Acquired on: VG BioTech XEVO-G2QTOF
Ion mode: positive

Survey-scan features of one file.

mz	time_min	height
467.411	11.12	1.0e3
467.414	11.13	9.1e2
511.434	11.13	8.6e2
510.439	11.14	1.4e3
338.342	11.16	1.3e3
381.241	11.18	1.4e3
599.410	11.18	1.8e3
1242.533	11.18	1.3e3
621.270	11.19	1.7e4
1241.529	11.19	2.0e3
622.274	11.19	6.9e3
466.411	11.20	1.1e3
256.264	11.20	2.5e3
620.263	11.20	2.5e3
270.280	11.21	3.7e3
279.094	11.21	9.3e2
282.279	11.23	2.7e4
265.254	11.24	1.6e3
599.410	11.26	1.0e3
593.276	11.27	9.9e3
592.269	11.27	3.0e3
599.408	11.35	1.7e3
599.413	11.36	1.7e3
422.304	11.40	9.8e2
338.341	11.40	8.7e3
385.352	11.40	9.8e2
429.404	11.41	1.1e3
384.347	11.41	2.6e3
599.412	11.45	1.5e3
273.169	11.48	9.7e2
610.306	11.52	9.2e2
622.283	11.52	1.0e3
655.277	11.52	1.8e3
608.239	11.52	9.6e2
1213.573	11.53	5.3e3
607.292	11.53	5.1e4
639.287	11.53	1.1e3
651.283	11.53	9.1e2
606.285	11.53	6.5e3
645.250	11.54	9.9e2
273.168	11.58	8.8e2
310.311	11.59	2.9e3
284.296	11.60	1.8e3
606.282	11.67	1.0e3
392.290	11.67	1.5e3
279.094	11.67	1.2e3
429.240	11.67	1.8e3
279.160	11.67	1.4e3
413.267	11.67	1.7e3
391.284	11.68	6.9e3
149.024	11.68	3.8e3
436.343	11.68	9.8e2
167.035	11.68	1.5e3
371.316	11.72	1.3e3
393.297	11.72	1.0e3
273.168	11.74	1.1e3
229.142	11.75	1.2e3
785.461	11.77	2.0e3
585.453	11.78	2.6e3
764.532	11.78	1.6e3
792.562	11.78	1.6e3
769.490	11.79	9.6e2
229.141	11.87	1.2e3
279.094	11.96	1.1e3
273.168	12.03	1.1e3
338.342	12.08	2.5e4
228.196	12.08	1.7e3
229.142	12.27	1.2e3
273.168	12.28	1.2e3
229.142	12.30	1.3e3
610.184	12.31	8.6e2
229.142	12.36	1.3e3
279.093	12.40	9.1e2
273.168	12.48	1.5e3
101.072	12.50	9.8e2
102.129	12.58	1.0e4
232.015	12.59	1.8e3
144.983	12.59	2.0e4
103.132	12.59	9.6e2
146.981	12.59	1.0e4
103.957	12.60	3.0e3
105.955	12.60	1.5e3
234.013	12.61	1.1e3
190.989	12.61	8.9e2
279.095	12.64	9.7e2
229.142	12.76	2.6e3
273.168	12.76	1.8e3
215.126	12.77	1.0e3
232.016	12.77	8.9e2
284.912	12.77	4.1e3
243.885	12.78	2.2e3
245.880	12.78	1.1e3
148.039	12.78	9.8e2
184.986	12.78	7.1e4
140.996	12.78	2.4e4
139.989	12.78	2.3e4
143.960	12.78	1.6e4
141.984	12.78	1.0e4
145.955	12.78	6.4e3
188.980	12.78	4.8e3
99.970	12.78	2.8e3
243.887	12.78	2.0e3
125.972	12.78	2.0e3
88.077	12.78	1.4e3
959.573	12.78	3.2e3
217.996	12.78	2.5e3
975.547	12.78	2.4e3
947.515	12.78	1.3e3
101.965	12.78	1.3e3
98.962	12.78	1.2e3
219.993	12.78	1.1e3
954.616	12.78	1.0e3
158.098	12.78	9.3e2
116.071	12.78	6.4e3
365.106	12.78	4.8e3
381.080	12.78	2.8e3
932.541	12.78	8.7e2
613.486	12.78	2.0e3
445.050	12.78	1.8e3
659.369	12.78	9.6e2
335.154	12.79	1.5e3
585.453	12.79	1.3e3
223.989	12.79	5.6e3
182.963	12.79	4.3e3
302.899	12.79	1.8e3
564.269	12.79	1.7e3
178.992	12.79	1.5e3
313.908	12.79	1.1e3
343.926	12.79	1.0e3
220.540	12.79	9.5e2
497.259	12.79	3.4e3
132.532	12.79	9.3e2
484.250	12.79	8.8e2
91.505	12.79	6.2e3
113.018	12.79	5.6e3
99.513	12.79	2.0e3
109.523	12.79	1.2e3
111.021	12.80	8.7e4
90.507	12.80	1.6e4
291.891	12.80	3.1e3
131.535	12.80	2.3e3
156.992	12.80	2.0e3
125.987	12.80	1.4e3
181.989	12.80	1.1e3
112.019	12.80	3.6e4
293.886	12.80	2.4e3
167.013	12.80	1.9e3
91.008	12.80	1.8e3
114.018	12.80	1.6e3
92.502	12.80	1.1e3
483.241	12.80	1.1e3
98.963	12.80	9.7e2
92.006	12.80	9.3e2
115.965	12.80	1.8e3
144.984	12.80	1.5e3
137.965	12.80	1.2e3
158.987	12.80	1.0e3
180.001	12.80	9.0e2
111.522	12.80	1.1e4
112.520	12.80	4.9e3
102.035	12.80	1.1e3
138.980	12.80	9.5e2
153.960	12.80	1.1e3
195.995	12.81	1.6e3
154.968	12.82	1.2e3
158.004	12.82	1.2e3
149.989	12.82	1.0e3
126.973	12.84	1.4e3
195.994	12.85	1.1e3
258.886	12.87	1.0e3
258.889	12.89	1.3e3
110.021	12.89	1.6e4
110.522	12.90	2.4e3
172.957	12.90	1.1e3
242.887	12.90	1.0e3
137.988	12.92	2.5e3
239.889	12.92	1.2e3
243.887	12.92	9.1e2
201.977	12.92	1.8e3
286.882	12.92	1.0e3
283.912	12.92	1.0e3
254.916	12.93	2.6e3
284.911	12.93	9.5e2
353.833	12.93	9.4e2
165.984	12.93	1.7e3
199.974	12.93	9.1e2
258.887	12.93	4.5e3
253.909	12.93	2.0e3
354.841	12.93	8.8e2
241.885	12.93	8.6e3
282.911	12.93	4.7e3
341.811	12.94	1.1e3
259.888	12.94	1.1e3
213.889	12.94	1.6e3
274.860	12.94	1.3e3
90.008	12.95	1.0e3
109.023	12.95	1.1e3
303.885	12.96	2.5e3
111.985	12.96	1.7e3
186.957	12.96	8.0e3
156.967	12.96	2.6e3
159.965	12.97	2.6e3
154.991	12.98	3.8e3
199.989	12.98	2.6e3
112.957	12.98	1.3e3
158.962	13.00	3.0e4
182.986	13.00	9.1e3
89.507	13.00	7.2e3
171.994	13.00	4.6e3
98.513	13.00	2.5e3
141.959	13.00	1.6e4
130.967	13.00	1.3e4
147.971	13.01	3.3e3
169.978	13.01	3.1e3
275.890	13.01	1.5e3
149.957	13.01	1.1e3
139.964	13.01	1.5e3
494.814	13.01	8.6e2
128.972	13.02	9.2e2
96.962	13.02	3.6e3
128.952	13.02	5.3e3
113.964	13.03	6.9e3
142.962	13.03	1.4e3
154.968	13.03	1.1e3
453.787	13.04	1.4e3
97.969	13.04	1.8e3
276.897	13.04	8.7e2
114.971	13.05	1.1e3
304.891	13.07	8.8e2
145.930	13.10	1.5e3
182.962	13.10	8.7e2
182.964	13.13	1.2e3
97.966	13.15	1.1e3
117.935	13.19	1.3e3
159.968	13.21	1.1e3
159.966	13.29	1.5e3
114.969	13.33	8.8e2
117.936	13.41	1.5e3
143.960	13.52	1.1e3
159.968	13.52	9.4e2
159.970	13.56	1.0e3
159.969	13.60	9.8e2
163.941	13.64	1.8e3
135.946	13.73	3.0e3
118.944	13.98	1.6e3
130.967	14.25	1.0e3
159.967	14.72	9.1e2
